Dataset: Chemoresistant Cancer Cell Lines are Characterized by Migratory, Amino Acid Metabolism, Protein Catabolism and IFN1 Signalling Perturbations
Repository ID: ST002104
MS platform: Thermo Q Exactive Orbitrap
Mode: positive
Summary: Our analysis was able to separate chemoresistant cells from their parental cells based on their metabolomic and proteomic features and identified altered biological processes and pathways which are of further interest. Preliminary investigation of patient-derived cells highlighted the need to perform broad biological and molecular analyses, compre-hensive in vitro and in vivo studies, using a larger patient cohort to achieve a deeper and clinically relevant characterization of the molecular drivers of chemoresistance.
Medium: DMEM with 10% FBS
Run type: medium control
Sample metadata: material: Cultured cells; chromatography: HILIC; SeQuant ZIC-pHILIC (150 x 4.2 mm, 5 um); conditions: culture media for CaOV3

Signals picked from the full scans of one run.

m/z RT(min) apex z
114.0502 9.22 3.6e6 -
229.1546 9.24 4.5e6 -
114.0729 9.28 9.2e6 -
114.0808 9.28 5.7e6 -
114.0663 9.31 1.1e9 1
227.1250 9.31 8.5e7 1
289.0466 9.31 7.8e7 -
291.0448 9.31 3.6e7 -
115.0635 9.31 1.2e7 1
219.0126 9.31 1.0e7 -
396.8776 9.31 5.1e6 -
305.9470 9.33 6.6e6 -
136.0481 9.33 4.8e6 -
394.8793 9.33 4.3e6 -
217.0145 9.36 2.0e7 -
290.0505 9.36 7.3e6 -
307.9451 9.36 6.0e6 1
114.0545 9.36 5.1e6 -
175.9873 9.36 3.5e6 -
325.1537 9.37 8.8e6 -
294.1546 9.46 1.1e7 -
145.9793 9.46 3.6e6 -
141.0659 9.48 5.3e6 -
234.0770 9.53 1.1e7 1
190.0710 9.62 1.2e7 -
377.1738 9.62 1.0e7 -
214.0908 9.62 7.9e6 -
355.1498 9.62 3.6e6 1
103.0543 9.63 4.3e6 -
166.0863 9.66 8.1e8 1
120.0809 9.66 1.9e8 1
176.1135 9.66 4.3e7 -
213.0988 9.66 1.5e7 1
331.1650 9.66 7.1e6 -
118.0653 9.66 4.3e6 1
332.1694 9.66 3.7e6 -
131.0491 9.66 3.4e6 -
129.1047 9.68 8.2e6 -
188.0682 9.68 3.8e6 -
149.0598 9.69 3.9e6 -
166.1011 9.71 4.6e6 -
295.1288 9.80 3.8e6 1
184.1182 9.80 3.7e6 -
130.1591 9.84 1.2e7 1
171.1129 9.86 7.1e6 -
86.0964 9.89 6.6e6 -
137.0459 9.92 4.7e7 1
159.0278 9.92 8.1e6 1
217.1181 9.95 5.0e6 -
221.0920 9.95 4.0e6 -
268.1403 9.95 3.7e6 1
112.0507 9.96 5.1e6 -
205.1183 10.12 3.7e6 -
132.0840 10.13 4.1e6 -
204.1230 10.22 1.3e7 -
92.1103 10.22 3.5e6 -
132.0628 10.24 4.9e6 -
262.1479 10.24 4.0e6 -
343.1891 10.24 3.5e6 -
132.1124 10.25 1.2e7 -
132.1191 10.25 7.6e6 -
173.1284 10.27 6.2e6 -
132.1019 10.28 1.8e9 1
139.1191 10.28 6.8e7 -
133.0993 10.28 5.9e6 -
87.0999 10.28 5.3e6 -
324.1101 10.28 5.0e6 -
261.1443 10.30 3.4e7 -
132.1102 10.31 9.5e6 -
132.0854 10.31 9.1e6 -
132.1154 10.31 7.9e6 -
132.1394 10.31 3.8e6 -
115.0866 10.33 1.1e7 -
132.0882 10.34 5.1e6 -
209.0920 10.37 1.2e7 1
171.0764 10.43 1.1e7 1
130.0499 10.45 6.7e8 1
259.0922 10.45 2.1e8 1
152.0319 10.48 5.8e6 -
198.0430 10.48 4.7e6 -
281.0741 10.48 3.7e6 -
130.0401 10.50 4.1e6 -
162.0761 10.51 6.5e6 -
130.0864 10.60 9.2e6 1
239.1059 10.62 9.0e7 1
261.0872 10.62 1.3e7 1
164.0918 10.68 1.5e7 1
370.2004 10.69 2.4e7 1
132.0847 10.69 8.7e6 -
132.1187 10.69 7.9e6 -
146.0813 10.69 6.2e6 -
324.1102 10.72 4.5e6 -
118.0939 10.72 3.8e6 -
212.0588 10.74 1.8e7 1
343.1885 10.74 9.9e6 1
132.1155 10.74 7.0e6 -
132.1431 10.74 4.5e6 -
132.0811 10.74 4.1e6 -
118.0719 10.74 3.7e6 -
86.0965 10.75 8.2e7 -
132.1223 10.75 6.9e6 -
263.1963 10.75 4.1e6 -
118.0864 10.77 6.8e8 1
343.1533 10.77 2.6e7 1
132.0884 10.77 6.3e6 -
132.0640 10.77 4.0e6 -
132.0939 10.78 9.8e6 -
221.0345 10.78 5.1e6 -
118.0951 10.80 4.7e6 -
234.0406 10.81 4.8e6 -
121.0721 10.90 4.2e7 1
132.1192 10.92 3.4e6 -
180.1156 10.93 3.4e6 -
139.0503 11.01 4.5e6 -
361.1108 11.01 3.8e6 -
119.0552 11.06 1.1e7 -
150.0782 11.07 4.1e6 -
150.0419 11.09 4.4e6 -
150.0682 11.09 3.9e6 -
211.9800 11.10 7.6e6 -
133.0318 11.12 1.1e8 1
150.0583 11.13 8.0e8 1
104.0530 11.13 1.7e7 1
156.0721 11.15 2.2e7 -
255.0045 11.15 1.4e7 -
361.1458 11.15 1.4e7 1
213.9780 11.15 3.5e6 -
253.0066 11.21 2.8e7 -
150.0384 11.21 3.4e6 -
411.7800 11.22 6.0e6 -
228.0978 11.22 5.8e6 -
224.1281 11.22 4.5e6 1
250.0509 11.22 3.7e6 -
227.0791 11.30 5.3e6 -
205.0972 11.33 9.5e7 1
204.1343 11.33 1.1e7 1
416.1847 11.33 5.7e6 1
188.0706 11.34 3.4e7 1
218.1281 11.34 2.3e7 -
200.1046 11.34 6.4e6 -
192.1384 11.45 1.2e7 -
144.9941 11.54 3.5e6 -
244.0926 11.62 2.1e7 -
112.0506 11.62 7.5e6 1
145.0471 11.69 4.2e6 -
270.1353 11.69 4.0e6 1
148.0968 11.72 2.8e7 -
104.0707 11.80 2.3e7 1
182.0483 11.80 3.6e6 -
234.0769 11.86 1.7e7 1
267.0586 11.86 4.0e6 -
170.0924 11.88 6.1e7 -
273.0405 11.88 4.0e6 1
130.0863 11.92 5.0e6 -
171.0958 11.94 5.0e6 -
212.0951 12.06 2.6e8 1
329.1739 12.07 9.7e6 -
118.1005 12.07 3.9e6 -
194.1024 12.09 7.0e6 1
118.0864 12.11 6.8e8 1
124.1002 12.14 3.3e7 -
118.0933 12.14 5.6e6 -
118.0775 12.14 5.2e6 -
118.0977 12.14 4.7e6 -
118.0721 12.14 4.3e6 -
118.1013 12.17 4.7e6 -
189.1234 12.20 3.7e6 -
116.0529 12.33 8.0e6 -
327.1581 12.35 2.3e7 1
116.0581 12.35 1.5e7 -
116.0851 12.35 1.4e7 -
116.0612 12.36 2.0e7 -
116.0792 12.38 2.0e7 -
116.0539 12.38 9.7e6 -
221.0170 12.38 5.1e6 -
117.0681 12.39 1.0e7 -
138.0526 12.39 6.6e6 -
342.2384 12.39 5.0e6 -
232.1374 12.39 4.5e6 -
116.0888 12.41 5.2e6 -
116.0707 12.44 2.7e9 1
122.0845 12.44 1.0e8 -
231.1338 12.44 4.1e7 -
219.0189 12.44 1.3e7 1
116.0818 12.48 9.4e6 -
158.0925 12.51 9.5e6 -
233.1244 12.59 5.2e7 1
194.1024 12.59 1.3e7 1
255.1008 12.64 3.6e6 -
284.1339 12.67 4.7e6 -
160.1333 12.67 3.9e6 -
162.1125 12.70 1.2e8 1
146.1176 12.70 6.7e6 1
121.9663 12.70 4.7e6 -
341.2622 12.76 1.0e7 -
205.1183 12.76 3.6e6 1
170.0924 12.77 4.7e7 1
146.0812 12.79 1.5e7 1
182.0812 12.82 2.8e8 1
393.1687 12.82 8.5e6 1
363.1549 12.82 3.9e6 -
123.0441 12.83 8.1e6 -
144.1020 12.83 4.2e6 1
136.0757 12.85 2.1e7 -
192.1084 12.86 1.0e7 -
119.0493 12.86 4.3e6 -
147.0440 12.86 4.0e6 -
165.0547 12.88 3.0e7 -
204.0631 12.88 4.9e6 -
175.0578 12.89 1.0e7 1
148.0427 12.97 3.9e7 -
170.0482 12.97 6.4e6 1
175.1078 13.00 2.4e7 1
255.1007 13.00 1.2e7 1
148.0968 13.24 7.3e6 -
309.1290 13.24 6.1e6 -
188.0352 13.34 6.2e6 -
166.0533 13.35 8.0e7 1
172.0670 13.35 6.1e6 -
282.1182 13.46 6.6e6 1
130.9666 13.46 3.9e6 -
104.0707 13.47 1.4e7 1
414.1402 13.47 6.8e6 -
127.0390 13.47 4.3e6 -
383.1158 13.49 5.9e6 -
244.0789 13.52 3.6e6 -
234.0769 13.56 2.3e7 1
247.1399 13.56 9.4e6 -
219.0266 13.58 5.2e6 -
212.0951 13.59 3.1e8 1
203.0527 13.59 1.7e8 1
198.0973 13.59 2.7e7 1
145.0495 13.59 7.3e6 1
294.1182 13.62 5.9e6 1
180.0867 13.76 4.4e7 1
284.1338 13.78 9.3e7 1
318.1294 13.78 6.1e6 1
266.1232 13.78 5.7e6 1
280.0919 13.79 6.2e6 1
205.0683 13.82 1.2e8 1
258.1099 13.82 7.5e7 1
168.0768 13.82 4.5e6 -
165.0758 13.82 4.4e6 -
183.0864 13.85 2.7e7 1
200.1129 13.85 7.7e6 1
387.1472 13.90 6.3e6 1
291.1185 13.94 5.4e6 1
273.1079 13.94 3.5e6 -
309.1289 13.96 2.0e8 1
386.1463 13.96 5.1e6 -
416.1560 13.96 4.2e6 -
331.1108 13.99 1.4e7 1
174.0873 14.05 4.8e6 -
202.0687 14.15 4.0e6 -
86.0599 14.17 5.0e6 -
343.1527 14.18 9.2e6 1
132.0455 14.20 3.7e6 -
132.0664 14.28 8.8e8 1
203.0526 14.28 4.7e7 1
86.0600 14.28 6.5e6 1
383.1156 14.28 5.1e6 -
244.0790 14.29 3.7e6 -
132.0838 14.34 1.9e7 -
286.1507 14.34 7.8e6 1
132.0923 14.35 8.1e6 -
132.0756 14.38 1.0e9 1
133.0738 14.40 1.1e7 -
132.0840 14.41 1.5e7 -
114.0551 14.43 5.7e6 -
132.0861 14.44 8.4e6 -
129.0660 14.47 1.1e8 1
110.0714 14.47 1.2e7 -
132.0559 14.47 7.1e6 -
373.0677 14.47 5.6e6 1
132.0528 14.47 3.7e6 -
156.0768 14.50 2.4e8 1
148.0427 14.52 1.2e7 1
386.1462 14.52 4.5e6 1
259.0249 14.53 1.1e7 1
165.0880 14.53 3.9e6 -
268.1026 14.55 3.7e6 -
120.0656 14.58 2.1e8 1
102.0551 14.59 1.4e7 1
125.0761 14.59 1.2e7 -
295.1134 14.59 4.9e6 -
90.0551 14.66 3.2e7 1
94.0622 14.66 9.7e6 -
198.0973 14.73 4.9e7 1
184.0734 14.73 1.7e7 1
180.0867 14.73 1.1e7 1
267.0974 14.75 5.0e6 -
242.0771 14.76 1.9e7 1
146.0925 14.76 1.6e7 -
147.0305 14.88 5.1e6 -
147.0962 14.90 1.6e7 -
147.0530 14.90 1.1e7 -
130.0668 14.90 6.1e6 -
259.0251 14.91 3.7e6 -
147.0559 14.96 1.3e7 -
147.0997 14.96 1.1e7 -
130.0693 14.96 4.4e6 -
147.0887 14.97 2.0e7 -
147.0592 14.97 1.2e7 -
130.0366 14.97 4.5e6 -
130.0580 14.99 8.0e6 -
171.0765 15.00 1.2e7 1
293.1453 15.00 1.2e7 -
147.0764 15.02 2.8e9 1
154.0874 15.02 9.4e6 -
130.0499 15.04 1.0e9 1
148.0734 15.04 2.3e7 -
101.0711 15.04 1.7e7 -
148.0604 15.05 6.3e7 1
147.0284 15.05 8.0e6 -
315.1275 15.05 4.3e6 -
131.0472 15.05 4.2e6 -
102.0551 15.07 7.6e6 -
154.0743 15.08 4.2e6 -
169.0584 15.10 2.0e7 -
147.0603 15.10 9.9e6 -
147.0503 15.10 4.9e6 -
147.0964 15.13 8.3e6 -
147.0528 15.13 7.3e6 -
132.0768 15.13 5.6e6 -
147.0267 15.13 3.9e6 -
192.1382 15.14 6.1e6 1
398.3249 15.23 5.6e6 2
265.8856 15.23 3.7e6 3
146.1177 15.25 8.9e6 -
130.1591 15.26 1.2e7 1
276.1189 15.28 1.1e7 1
122.0813 15.31 1.3e8 1
227.1138 15.31 5.1e6 1
134.0448 15.32 9.2e7 1
139.0553 15.32 4.3e6 -
104.0708 15.32 3.8e6 -
155.0427 15.34 7.8e6 1
116.0343 15.34 6.3e6 1
133.0609 15.35 8.1e7 1
285.2409 15.42 2.4e7 2
104.1071 15.43 8.1e8 1
105.1104 15.43 4.5e7 1
713.0661 15.45 4.0e7 1
711.0690 15.45 3.4e7 1
709.0721 15.45 1.8e7 1
717.0602 15.45 1.8e7 1
1192.0945 15.45 4.1e6 1
707.0747 15.45 4.0e6 1
1194.0915 15.46 4.8e6 1
133.0608 15.64 6.0e6 1
177.0619 15.66 8.7e6 1
147.0764 15.67 5.5e7 1
130.0500 15.67 2.2e7 1
199.0439 15.67 4.6e6 -
122.0813 15.69 7.1e7 1
176.1030 15.70 7.0e7 1
159.0765 15.70 2.0e7 1
106.0864 15.73 3.7e6 -
156.0768 15.75 5.9e7 1
198.0850 15.75 1.2e7 1
118.0612 15.75 9.4e6 1
203.0527 15.75 3.8e6 -
212.0951 15.80 9.4e7 1
106.0500 15.81 8.9e7 1
118.0864 15.83 8.4e6 1
150.0138 15.83 4.9e6 -
146.1652 15.87 3.6e6 1
234.0770 15.89 8.9e6 1
403.0837 16.27 5.4e6 1
241.0310 16.33 9.1e7 1
295.1498 16.35 1.0e7 1
132.1020 16.35 6.9e6 -
263.0129 16.36 8.4e6 1
337.1714 16.93 1.5e8 1
244.0790 17.23 6.7e6 1
203.0527 17.26 4.8e7 1
383.1157 17.26 5.4e6 -
198.0972 17.26 3.8e6 -
234.0770 17.28 5.4e6 -
233.9147 17.49 7.4e7 -
235.9129 17.49 6.4e7 -
227.1753 17.49 4.5e7 -
322.8472 17.49 1.6e7 1
194.8857 17.49 4.0e6 -
413.7776 17.49 3.8e6 1
176.0917 17.72 5.0e6 -
304.1613 17.73 1.0e7 1
194.1024 17.83 1.4e7 -
228.1789 18.01 5.8e6 -
144.9867 18.05 4.5e6 -
105.9537 18.08 8.4e6 -
144.9914 18.08 3.4e6 -
145.9854 18.13 1.5e7 -
144.9822 18.18 3.2e8 -
146.9803 18.18 1.4e8 -
103.9555 18.18 1.7e7 -
237.9110 18.18 1.5e7 -
326.8436 18.18 9.4e6 -
234.9188 18.18 3.8e6 -
324.8454 18.19 2.1e7 -
